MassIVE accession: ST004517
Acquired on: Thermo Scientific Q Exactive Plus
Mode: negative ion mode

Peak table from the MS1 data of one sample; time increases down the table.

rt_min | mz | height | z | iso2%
17.56 | 131.0364 | 9.2e4 | - | -
17.56 | 145.0521 | 8.3e4 | - | -
17.56 | 151.9966 | 1.9e5 | - | -
17.58 | 84.9908 | 6.1e5 | - | -
17.58 | 116.9209 | 3.5e5 | - | -
17.59 | 84.0091 | 8.3e5 | - | -
17.59 | 101.9338 | 2.4e5 | - | -
17.61 | 106.0411 | 7.1e5 | - | -
17.64 | 116.9210 | 4.0e5 | - | -
17.64 | 89.0245 | 8.6e4 | - | -
17.65 | 106.0411 | 5.1e5 | - | -
17.66 | 397.3326 | 3.9e5 | 1 | 4
17.68 | 84.9908 | 7.1e5 | - | -
17.68 | 116.9209 | 4.1e5 | - | -
17.68 | 101.9338 | 2.7e5 | - | -
17.68 | 139.9446 | 2.1e5 | - | -
17.68 | 98.9392 | 1.1e5 | - | -
17.69 | 106.0411 | 5.6e5 | - | -
17.70 | 84.0091 | 7.0e5 | - | -
17.73 | 106.0411 | 5.5e5 | - | -
17.73 | 113.9263 | 1.7e5 | - | -
17.75 | 151.9966 | 2.5e5 | - | -
17.75 | 196.0366 | 1.8e5 | 1 | -
17.76 | 84.9908 | 7.0e5 | - | -
17.76 | 99.9259 | 3.1e5 | - | -
17.77 | 106.0411 | 7.5e5 | - | -
17.77 | 90.0098 | 1.3e5 | - | -
17.78 | 405.0044 | 1.2e5 | - | -
17.78 | 455.3745 | 9.0e4 | 1 | 6
17.79 | 212.9896 | 9.4e4 | - | -
17.82 | 84.9908 | 6.6e5 | - | -
17.83 | 369.3376 | 3.1e5 | 1 | 4
17.83 | 449.3640 | 2.3e5 | 1 | 5
17.84 | 113.9263 | 1.8e5 | - | -
17.88 | 491.3358 | 8.4e4 | 1 | -
17.89 | 530.3468 | 7.7e4 | 1 | 6
17.90 | 169.0256 | 2.7e5 | 1 | -
17.90 | 465.3200 | 1.0e5 | 1 | 4
17.90 | 504.3311 | 8.1e4 | 1 | 6
17.94 | 196.0366 | 1.6e5 | 1 | -
17.96 | 298.0060 | 2.7e5 | 1 | -
17.96 | 142.9677 | 1.3e5 | 1 | -
17.97 | 405.0043 | 1.1e5 | 1 | -
17.97 | 145.9837 | 9.0e4 | - | -
17.97 | 191.9893 | 7.7e4 | - | -
17.98 | 151.9966 | 4.3e5 | 1 | -
17.98 | 326.9826 | 3.1e5 | 1 | -
17.98 | 173.9786 | 2.9e5 | - | -
17.98 | 365.9934 | 1.9e5 | - | -
17.98 | 258.9951 | 1.9e5 | - | -
17.98 | 433.9809 | 1.1e5 | - | -
18.00 | 152.9783 | 3.6e5 | - | -
18.00 | 394.9699 | 2.3e5 | 1 | -
18.00 | 220.9658 | 1.6e5 | - | -
18.00 | 462.9574 | 1.2e5 | - | -
18.00 | 241.9662 | 1.1e5 | - | -
18.00 | 501.9686 | 7.4e4 | - | -
18.01 | 141.9238 | 7.6e5 | 1 | -
18.01 | 113.9262 | 5.1e5 | - | -
18.01 | 139.9446 | 4.8e5 | - | -
18.01 | 135.9711 | 4.1e5 | - | -
18.01 | 312.8364 | 4.1e5 | - | -
18.01 | 251.9221 | 2.1e5 | - | -
18.01 | 125.9289 | 2.0e5 | - | -
18.01 | 118.0047 | 1.9e5 | - | -
18.01 | 109.9340 | 1.9e5 | - | -
18.01 | 184.9345 | 1.8e5 | 1 | -
18.01 | 200.8590 | 1.5e5 | - | -
18.01 | 212.9374 | 1.2e5 | - | -
18.01 | 275.9853 | 9.4e4 | - | -
18.01 | 181.9401 | 8.4e4 | - | -
18.02 | 168.9868 | 5.9e5 | - | -
18.02 | 229.9011 | 5.9e5 | - | -
18.02 | 142.9291 | 4.7e5 | - | -
18.02 | 212.9110 | 3.8e5 | - | -
18.02 | 98.9491 | 3.2e5 | - | -
18.02 | 93.0094 | 3.2e5 | - | -
18.02 | 280.8985 | 2.9e5 | - | -
18.02 | 117.9192 | 2.9e5 | - | -
18.02 | 372.9491 | 2.6e5 | - | -
18.02 | 132.9232 | 2.6e5 | - | -
18.02 | 265.9509 | 2.4e5 | - | -
18.02 | 304.9617 | 2.2e5 | - | -
18.02 | 248.9733 | 2.1e5 | - | -
18.02 | 110.9758 | 2.0e5 | - | -
18.02 | 199.0072 | 1.8e5 | - | -
18.02 | 225.0131 | 1.5e5 | - | -
18.02 | 121.0044 | 1.3e5 | - | -
18.02 | 236.9743 | 1.3e5 | - | -
18.02 | 105.9605 | 1.2e5 | - | -
18.02 | 124.9968 | 1.0e5 | - | -
18.02 | 97.9313 | 9.2e4 | - | -
18.02 | 103.9765 | 8.3e4 | - | -
18.04 | 481.2998 | 7.7e5 | 1 | -
18.04 | 135.8949 | 5.0e5 | - | -
18.04 | 479.2842 | 4.1e5 | 1 | -
18.04 | 483.3158 | 3.6e5 | 1 | -
18.04 | 309.1745 | 2.4e5 | - | -
18.04 | 337.2058 | 1.9e5 | - | -
18.04 | 321.2108 | 1.7e5 | - | -
18.04 | 256.9977 | 1.6e5 | - | -
18.04 | 762.5574 | 1.5e5 | - | -
18.04 | 463.2889 | 1.3e5 | - | -
18.04 | 495.3153 | 1.2e5 | - | -
18.04 | 353.2006 | 1.0e5 | - | -
18.04 | 122.9758 | 1.0e5 | - | -
18.04 | 495.2794 | 9.4e4 | - | -
18.04 | 479.3202 | 9.4e4 | - | -
18.04 | 507.3154 | 8.6e4 | - | -
18.04 | 140.9863 | 8.1e4 | - | -
18.05 | 311.1691 | 7.6e5 | 1 | -
18.05 | 119.9470 | 7.0e5 | - | -
18.05 | 170.9445 | 4.6e5 | - | -
18.05 | 141.9678 | 4.3e5 | - | -
18.05 | 322.6511 | 4.2e5 | - | -
18.05 | 297.1533 | 3.4e5 | - | -
18.05 | 493.3362 | 3.1e5 | 1 | -
18.05 | 345.9304 | 2.9e5 | - | -
18.05 | 230.9003 | 2.8e5 | - | -
18.05 | 219.9842 | 2.8e5 | - | -
18.05 | 794.5338 | 2.7e5 | 1 | -
18.05 | 277.9428 | 2.7e5 | - | -
18.05 | 388.2533 | 2.0e5 | - | -
18.05 | 497.2949 | 1.9e5 | 1 | -
18.05 | 906.6880 | 1.7e5 | 1 | -
18.05 | 172.9415 | 1.6e5 | - | -
18.05 | 270.9430 | 1.5e5 | - | -
18.05 | 447.2521 | 1.3e5 | - | -
18.05 | 462.2687 | 1.3e5 | - | -
18.05 | 289.8907 | 1.3e5 | - | -
18.05 | 433.3456 | 1.1e5 | - | -
18.05 | 924.6980 | 1.1e5 | 1 | -
18.05 | 644.4213 | 9.5e4 | - | -
18.05 | 509.3309 | 9.4e4 | - | -
18.05 | 878.6543 | 9.3e4 | - | -
18.05 | 736.5195 | 8.6e4 | 1 | -
18.05 | 188.9421 | 7.7e4 | - | -
18.05 | 904.6721 | 7.6e4 | 1 | -
18.05 | 333.1360 | 7.4e4 | - | -
18.05 | 812.5437 | 7.4e4 | - | -
18.06 | 510.8822 | 7.8e5 | - | -
18.06 | 355.9593 | 7.1e5 | - | -
18.06 | 187.9421 | 6.9e5 | - | -
18.06 | 287.9718 | 6.2e5 | - | -
18.06 | 796.5589 | 5.1e5 | 1 | -
18.06 | 308.9165 | 5.0e5 | - | -
18.06 | 173.9264 | 5.0e5 | - | -
18.06 | 333.9385 | 4.2e5 | - | -
18.06 | 423.9468 | 4.1e5 | - | -
18.06 | 240.9291 | 3.9e5 | - | -
18.06 | 491.9345 | 3.7e5 | - | -
18.06 | 559.9217 | 3.3e5 | - | -
18.06 | 493.2941 | 3.3e5 | 1 | -
18.06 | 376.9038 | 3.3e5 | - | -
18.06 | 325.9069 | 3.2e5 | - | -
18.06 | 232.9316 | 3.1e5 | 1 | -
18.06 | 401.9256 | 2.5e5 | - | -
18.06 | 467.2784 | 2.4e5 | 1 | -
18.06 | 469.9136 | 2.3e5 | - | -
18.06 | 533.2925 | 2.2e5 | 1 | -
18.06 | 108.0067 | 2.1e5 | - | -
18.06 | 229.9375 | 1.9e5 | - | -
18.06 | 878.5901 | 1.9e5 | - | -
18.06 | 129.9365 | 1.8e5 | - | -
18.06 | 824.5904 | 1.8e5 | - | -
18.06 | 137.0358 | 1.6e5 | - | -
18.06 | 1020.7896 | 1.5e5 | 1 | -
18.06 | 509.2895 | 1.5e5 | 1 | -
18.06 | 299.2596 | 1.4e5 | - | -
18.06 | 1034.8062 | 1.2e5 | - | -
18.06 | 415.3222 | 1.1e5 | - | -
18.06 | 112.9469 | 1.0e5 | - | -
18.06 | 357.8778 | 8.1e4 | - | -
18.08 | 155.8744 | 6.8e5 | - | -
18.08 | 136.8633 | 5.5e5 | - | -
18.08 | 362.8758 | 3.8e5 | - | -
18.08 | 159.8697 | 1.0e5 | - | -
18.08 | 782.5425 | 1.0e5 | - | -
18.08 | 98.9069 | 9.8e4 | - | -
18.08 | 138.8604 | 9.2e4 | - | -
18.09 | 157.8723 | 3.6e5 | - | -
18.09 | 90.9336 | 3.0e5 | - | -
18.09 | 96.9602 | 2.2e5 | - | -
18.09 | 338.8594 | 1.3e5 | - | -
18.09 | 340.8607 | 1.2e5 | - | -
18.09 | 342.8554 | 1.2e5 | - | -
18.10 | 126.8811 | 5.3e5 | - | -
18.10 | 170.8711 | 5.2e5 | - | -
18.10 | 128.8782 | 3.3e5 | - | -
18.10 | 172.8681 | 3.0e5 | - | -
18.10 | 390.8707 | 2.8e5 | 1 | 7
18.10 | 180.8999 | 2.7e5 | - | -
18.10 | 136.9099 | 1.2e5 | - | -
18.10 | 170.8335 | 1.1e5 | - | -
18.10 | 168.8365 | 7.6e4 | - | -
18.10 | 179.9030 | 7.6e4 | - | -
18.12 | 215.8688 | 8.1e5 | - | -
18.12 | 209.8341 | 7.2e5 | - | -
18.12 | 125.8733 | 6.3e5 | - | -
18.12 | 127.8704 | 4.1e5 | - | -
18.12 | 92.9280 | 4.0e5 | - | -
18.12 | 158.8469 | 3.1e5 | - | -
18.12 | 94.9252 | 2.9e5 | - | -
18.12 | 136.8947 | 2.4e5 | - | -
18.12 | 221.9031 | 2.2e5 | - | -
18.12 | 163.8472 | 2.2e5 | - | -
18.12 | 161.8500 | 2.1e5 | - | -
18.12 | 161.8426 | 2.0e5 | - | -
18.12 | 153.8688 | 1.4e5 | - | -
18.12 | 163.8976 | 1.4e5 | - | -
18.12 | 203.8446 | 1.4e5 | - | -
18.12 | 182.9004 | 1.3e5 | - | -
18.12 | 270.2080 | 1.2e5 | 1 | -
18.12 | 166.8332 | 1.1e5 | - | -
18.12 | 259.8165 | 8.7e4 | - | -
18.12 | 219.8629 | 8.4e4 | - | -
18.12 | 155.8658 | 8.0e4 | - | -
18.12 | 223.9005 | 8.0e4 | - | -
18.12 | 182.8969 | 7.6e4 | - | -
18.13 | 217.8658 | 5.6e5 | - | -
18.13 | 244.8509 | 4.6e5 | - | -
18.13 | 246.8480 | 4.5e5 | - | -
18.13 | 255.8226 | 2.4e5 | - | -
18.13 | 257.8196 | 2.1e5 | - | -
18.13 | 248.8451 | 1.6e5 | - | -
18.13 | 169.8342 | 8.1e4 | - | -
18.13 | 183.8486 | 7.9e4 | - | -
18.15 | 254.8799 | 2.1e5 | - | -
18.15 | 165.8918 | 1.4e5 | - | -
18.15 | 256.8769 | 1.2e5 | - | -
18.15 | 167.8892 | 1.1e5 | - | -
18.15 | 141.8682 | 8.1e4 | - | -
18.16 | 187.8613 | 4.4e5 | - | -
18.16 | 189.8584 | 2.8e5 | - | -
18.16 | 168.9869 | 1.7e5 | - | -
18.17 | 146.9388 | 7.5e5 | - | -
18.17 | 101.9810 | 3.1e5 | - | -
18.17 | 129.9759 | 2.6e5 | - | -
18.17 | 117.0194 | 2.0e5 | - | -
18.17 | 197.8901 | 1.2e5 | - | -
18.18 | 197.9635 | 1.4e5 | - | -
18.19 | 146.9661 | 7.6e5 | - | -
18.22 | 206.9730 | 3.3e5 | 1 | -
18.23 | 117.9288 | 3.8e5 | - | -
18.23 | 225.8977 | 2.5e5 | - | -
18.23 | 102.9489 | 1.8e5 | - | -
18.23 | 114.9342 | 1.6e5 | - | -
18.23 | 185.9500 | 1.1e5 | - | -
18.23 | 336.8590 | 8.9e4 | - | -
18.23 | 118.9270 | 8.9e4 | - | -
18.23 | 227.8948 | 8.6e4 | - | -
18.23 | 188.9335 | 8.5e4 | - | -
18.23 | 264.9087 | 1.1e5 | - | -
18.25 | 212.9375 | 9.9e4 | - | -
18.25 | 217.9890 | 8.6e4 | - | -
18.31 | 146.9662 | 7.8e5 | - | -
18.44 | 89.0245 | 5.8e5 | - | -
18.59 | 89.0245 | 5.5e5 | - | -
18.62 | 89.0246 | 6.0e5 | - | -
18.63 | 146.9662 | 8.1e5 | - | -
18.71 | 146.9661 | 7.9e5 | - | -
18.74 | 89.0246 | 6.3e5 | - | -
18.74 | 220.8146 | 1.0e5 | - | -
18.74 | 218.8175 | 9.6e4 | - | -
18.75 | 101.0245 | 2.1e5 | - | -
18.77 | 101.0245 | 2.2e5 | - | -
18.79 | 146.9662 | 7.7e5 | - | -
18.79 | 89.0245 | 6.4e5 | - | -
18.81 | 96.9602 | 2.0e5 | - | -
18.86 | 146.9661 | 7.3e5 | - | -
18.92 | 111.0201 | 1.1e5 | - | -
18.95 | 89.0245 | 6.6e5 | - | -
19.03 | 89.0245 | 6.8e5 | - | -
19.04 | 146.9662 | 6.1e5 | - | -
19.07 | 146.9661 | 5.8e5 | - | -
19.09 | 112.9857 | 8.1e5 | - | -
19.10 | 101.0245 | 2.3e5 | - | -
19.14 | 146.9662 | 5.2e5 | - | -
19.22 | 146.9661 | 4.8e5 | - | -
19.23 | 89.0245 | 6.7e5 | - | -
19.29 | 146.9661 | 4.8e5 | - | -
19.29 | 91.0038 | 1.4e5 | - | -
19.37 | 89.0245 | 6.8e5 | - | -
19.46 | 146.9662 | 3.9e5 | - | -
19.46 | 91.0038 | 1.3e5 | - | -
19.48 | 96.9602 | 1.6e5 | - | -
19.58 | 89.0245 | 6.6e5 | - | -
19.70 | 88.9882 | 3.4e5 | - | -
19.98 | 88.9881 | 4.1e5 | - | -
